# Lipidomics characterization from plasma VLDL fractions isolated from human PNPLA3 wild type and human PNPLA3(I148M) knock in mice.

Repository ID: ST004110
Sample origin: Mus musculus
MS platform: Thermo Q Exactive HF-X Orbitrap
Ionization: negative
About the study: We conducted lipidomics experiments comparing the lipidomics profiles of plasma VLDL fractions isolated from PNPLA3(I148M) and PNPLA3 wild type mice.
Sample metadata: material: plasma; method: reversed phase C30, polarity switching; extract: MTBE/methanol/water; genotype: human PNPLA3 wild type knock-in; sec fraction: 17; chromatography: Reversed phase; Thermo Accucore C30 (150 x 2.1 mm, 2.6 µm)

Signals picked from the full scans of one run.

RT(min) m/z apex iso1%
22.79 400.109 1.3e5 -
22.79 847.851 1.3e5 -
22.79 293.103 1.3e5 -
22.79 265.951 1.3e5 -
22.79 401.926 1.3e5 -
22.79 385.135 1.1e5 -
22.79 208.049 1.1e5 -
22.79 202.929 1.1e5 -
22.79 536.885 1.1e5 -
22.79 277.072 9.7e4 -
22.79 384.115 9.6e4 -
22.79 402.886 9.4e4 -
22.80 310.931 2.1e5 -
22.80 264.935 2.0e5 -
22.80 525.471 2.0e5 -
22.80 609.585 1.8e5 -
22.80 331.113 1.8e5 -
22.80 831.856 1.6e5 -
22.80 278.111 1.6e5 -
22.80 329.159 1.6e5 -
22.80 343.926 1.6e5 -
22.80 535.936 1.5e5 -
22.80 253.089 1.5e5 -
22.80 446.907 1.3e5 -
22.80 469.914 1.2e5 -
22.80 510.498 1.1e5 -
22.80 301.077 1.1e5 -
22.80 580.577 1.0e5 -
22.80 264.096 9.7e4 -
22.80 439.889 8.3e4 -
22.82 650.655 1.8e5 -
22.82 803.825 1.6e5 -
22.82 386.130 1.6e5 -
22.82 229.051 1.3e5 -
22.82 327.093 1.3e5 -
22.82 248.731 1.3e5 -
22.82 435.895 1.1e5 -
22.82 469.427 1.0e5 -
22.82 720.734 1.0e5 -
22.82 356.120 9.5e4 -
